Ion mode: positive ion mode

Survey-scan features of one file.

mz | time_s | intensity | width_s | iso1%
686.649 | 927 | 3.1e1 | 8 | -
614.572 | 927 | 2.9e1 | 5 | -
531.266 | 927 | 2.6e1 | 7 | -
715.183 | 927 | 2.4e1 | 8 | -
649.644 | 927 | 2.4e1 | 9 | -
684.629 | 927 | 2.3e1 | 10 | -
555.570 | 927 | 2.1e1 | 2 | -
550.531 | 928 | 6.0e1 | 5 | -
553.553 | 928 | 3.2e1 | 12 | -
967.568 | 928 | 2.3e1 | 4 | -
245.880 | 928 | 2.2e1 | 6 | -
542.477 | 928 | 2.1e1 | 6 | -
508.273 | 928 | 7.0e1 | 10 | -
538.533 | 928 | 5.8e1 | 20 | -
574.536 | 928 | 4.3e1 | 11 | -
632.609 | 928 | 4.3e1 | 10 | -
471.328 | 928 | 3.5e1 | 5 | -
467.272 | 928 | 3.0e1 | 5 | -
700.674 | 928 | 2.3e1 | 6 | -
511.514 | 928 | 2.3e1 | 7 | -
144.984 | 929 | 5.7e1 | 30 | -
591.562 | 929 | 3.5e1 | 10 | -
453.793 | 929 | 2.7e1 | 3 | -
114.015 | 929 | 2.3e1 | 2 | -
677.681 | 929 | 2.2e1 | 6 | -
729.422 | 929 | 8.0e1 | 5 | 53
618.599 | 929 | 4.6e1 | 28 | -
658.619 | 929 | 3.4e1 | 8 | -
523.509 | 929 | 2.2e1 | 7 | -
733.451 | 930 | 8.1e1 | 12 | -
610.622 | 930 | 5.0e1 | 9 | -
579.568 | 930 | 3.2e1 | 13 | -
600.542 | 930 | 3.0e1 | 7 | -
728.494 | 930 | 2.9e1 | 5 | -
688.684 | 930 | 2.5e1 | 7 | -
631.597 | 930 | 2.3e1 | 6 | -
603.560 | 930 | 2.3e1 | 4 | -
482.471 | 930 | 1.9e1 | 4 | -
441.317 | 930 | 8.6e1 | 4 | 23
548.515 | 930 | 5.2e1 | 15 | -
546.504 | 930 | 3.5e1 | 14 | -
584.615 | 930 | 2.7e1 | 3 | -
586.528 | 930 | 2.6e1 | 4 | -
463.294 | 930 | 2.2e1 | 3 | -
524.518 | 931 | 5.8e1 | 24 | 50
638.668 | 931 | 3.6e1 | 4 | -
622.630 | 931 | 5.7e1 | 17 | -
606.588 | 931 | 5.3e1 | 5 | -
590.562 | 931 | 5.1e1 | 3 | -
186.983 | 931 | 5.0e1 | 14 | -
593.591 | 931 | 3.4e1 | 3 | -
672.645 | 931 | 3.2e1 | 18 | -
611.626 | 931 | 2.3e1 | 3 | -
569.590 | 931 | 2.2e1 | 5 | -
534.503 | 932 | 4.6e1 | 20 | 39
568.572 | 932 | 4.3e1 | 6 | -
644.622 | 932 | 3.7e1 | 6 | -
658.633 | 932 | 3.6e1 | 10 | -
498.504 | 932 | 3.3e1 | 16 | 50
651.658 | 932 | 2.4e1 | 7 | -
562.529 | 932 | 5.3e1 | 15 | -
618.590 | 932 | 4.8e1 | 9 | -
646.629 | 932 | 4.6e1 | 12 | -
554.556 | 932 | 4.4e1 | 3 | -
603.571 | 932 | 2.3e1 | 5 | -
677.668 | 932 | 2.2e1 | 5 | -
145.957 | 933 | 4.4e1 | 19 | -
427.307 | 933 | 2.9e1 | 4 | -
691.694 | 933 | 2.8e1 | 7 | -
574.540 | 933 | 5.1e1 | 9 | -
186.980 | 933 | 4.6e1 | 4 | -
413.277 | 933 | 2.7e1 | 4 | -
471.247 | 933 | 2.2e1 | 2 | -
578.565 | 934 | 6.6e1 | 19 | -
576.544 | 934 | 5.6e1 | 5 | -
522.504 | 934 | 4.7e1 | 9 | -
630.597 | 934 | 4.3e1 | 4 | -
674.657 | 934 | 4.0e1 | 5 | -
621.622 | 934 | 3.7e1 | 9 | -
492.453 | 934 | 2.4e1 | 6 | -
243.886 | 934 | 5.8e1 | 19 | -
506.476 | 934 | 2.5e1 | 8 | -
482.468 | 934 | 2.4e1 | 5 | -
552.544 | 935 | 7.0e1 | 4 | -
650.653 | 935 | 5.3e1 | 13 | -
588.552 | 935 | 4.5e1 | 20 | -
614.566 | 935 | 3.5e1 | 8 | -
623.637 | 935 | 3.1e1 | 5 | -
549.520 | 935 | 2.7e1 | 17 | -
673.650 | 935 | 2.3e1 | 6 | -
647.637 | 935 | 2.3e1 | 7 | -
523.498 | 935 | 2.2e1 | 4 | -
115.965 | 935 | 3.2e1 | 14 | -
640.632 | 935 | 2.4e1 | 5 | -
598.537 | 935 | 2.4e1 | 7 | -
338.343 | 936 | 7.4e1 | 11 | -
508.482 | 936 | 4.8e1 | 15 | -
182.962 | 936 | 3.9e1 | 5 | -
686.662 | 936 | 2.9e1 | 9 | 57
562.538 | 936 | 5.8e1 | 6 | -
574.523 | 936 | 4.5e1 | 5 | -
616.572 | 936 | 4.4e1 | 3 | -
599.412 | 936 | 4.2e1 | 4 | -
600.416 | 936 | 4.2e1 | 3 | -
581.580 | 936 | 4.1e1 | 7 | -
223.989 | 936 | 3.2e1 | 11 | -
101.508 | 936 | 3.1e1 | 8 | -
665.694 | 936 | 2.1e1 | 4 | -
617.422 | 937 | 4.7e1 | 5 | -
548.522 | 937 | 4.7e1 | 12 | -
674.663 | 937 | 4.2e1 | 7 | -
528.553 | 937 | 2.6e1 | 6 | -
273.165 | 937 | 2.1e1 | 3 | -
538.532 | 938 | 6.3e1 | 8 | 56
660.642 | 938 | 4.6e1 | 7 | -
600.543 | 938 | 3.1e1 | 2 | -
586.534 | 938 | 3.1e1 | 9 | -
413.280 | 938 | 3.0e1 | 3 | -
702.692 | 938 | 3.0e1 | 8 | -
567.559 | 938 | 4.0e1 | 7 | -
505.258 | 938 | 3.3e1 | 11 | -
617.581 | 938 | 2.7e1 | 11 | -
670.629 | 938 | 2.7e1 | 7 | -
642.604 | 938 | 2.6e1 | 6 | -
684.643 | 938 | 2.5e1 | 9 | -
284.917 | 938 | 2.5e1 | 3 | -
441.299 | 938 | 2.4e1 | 6 | -
535.508 | 938 | 2.2e1 | 3 | -
601.559 | 938 | 1.9e1 | 5 | -
662.663 | 939 | 4.8e1 | 4 | -
692.688 | 939 | 4.0e1 | 11 | -
573.407 | 939 | 3.2e1 | 3 | -
731.432 | 939 | 3.0e1 | 5 | -
542.564 | 939 | 2.2e1 | 9 | -
653.677 | 939 | 2.2e1 | 8 | -
554.566 | 939 | 6.8e1 | 15 | -
652.663 | 939 | 4.3e1 | 9 | -
644.613 | 939 | 3.7e1 | 8 | -
663.658 | 939 | 3.6e1 | 10 | -
637.645 | 939 | 3.2e1 | 6 | -
552.555 | 940 | 6.6e1 | 4 | -
635.631 | 940 | 3.8e1 | 9 | -
665.670 | 940 | 2.4e1 | 4 | -
528.546 | 940 | 2.3e1 | 8 | -
138.979 | 940 | 2.3e1 | 10 | -
406.330 | 940 | 5.9e1 | 8 | -
609.612 | 940 | 3.6e1 | 4 | -
531.262 | 940 | 3.3e1 | 9 | -
933.632 | 940 | 2.6e1 | 7 | -
284.909 | 940 | 2.4e1 | 4 | -
938.589 | 941 | 8.3e1 | 12 | -
582.594 | 941 | 6.5e1 | 26 | -
647.639 | 941 | 3.2e1 | 5 | -
704.702 | 941 | 2.8e1 | 13 | -
142.988 | 941 | 2.7e1 | 10 | -
511.503 | 941 | 2.5e1 | 12 | -
714.705 | 941 | 2.0e1 | 4 | -
538.537 | 941 | 6.4e1 | 4 | -
529.367 | 941 | 3.8e1 | 5 | -
560.514 | 941 | 3.5e1 | 5 | -
553.542 | 941 | 3.2e1 | 5 | -
700.679 | 941 | 2.9e1 | 9 | -
716.717 | 941 | 2.1e1 | 5 | -
714.692 | 941 | 2.1e1 | 7 | -
313.272 | 942 | 5.2e1 | 8 | -
182.965 | 942 | 4.1e1 | 6 | -
145.956 | 942 | 3.0e1 | 20 | -
537.517 | 942 | 2.9e1 | 5 | -
496.482 | 942 | 2.8e1 | 6 | -
584.614 | 942 | 2.6e1 | 7 | -
611.622 | 942 | 2.5e1 | 9 | -
625.644 | 942 | 2.3e1 | 3 | -
606.596 | 942 | 7.2e1 | 26 | -
365.267 | 942 | 6.0e1 | 6 | -
630.590 | 942 | 4.7e1 | 7 | -
678.689 | 942 | 4.1e1 | 9 | -
600.541 | 942 | 2.8e1 | 5 | -
575.529 | 942 | 2.7e1 | 7 | -
693.697 | 942 | 2.1e1 | 3 | -
671.632 | 942 | 2.0e1 | 4 | -
616.576 | 943 | 4.8e1 | 13 | -
638.657 | 943 | 4.8e1 | 17 | -
614.556 | 943 | 3.9e1 | 6 | -
633.613 | 943 | 3.6e1 | 7 | -
541.555 | 943 | 2.7e1 | 11 | -
523.505 | 943 | 2.5e1 | 9 | -
703.684 | 943 | 2.5e1 | 5 | -
273.171 | 943 | 2.3e1 | 8 | -
689.672 | 943 | 2.3e1 | 3 | -
578.563 | 943 | 8.6e1 | 8 | -
593.587 | 943 | 3.9e1 | 2 | -
635.621 | 943 | 3.5e1 | 4 | -
617.578 | 943 | 3.2e1 | 4 | -
556.573 | 943 | 3.2e1 | 4 | -
532.475 | 943 | 2.8e1 | 2 | -
427.303 | 943 | 2.3e1 | 3 | -
605.579 | 944 | 3.6e1 | 11 | -
706.719 | 944 | 3.1e1 | 7 | -
115.968 | 944 | 2.7e1 | 4 | -
520.493 | 944 | 2.6e1 | 4 | -
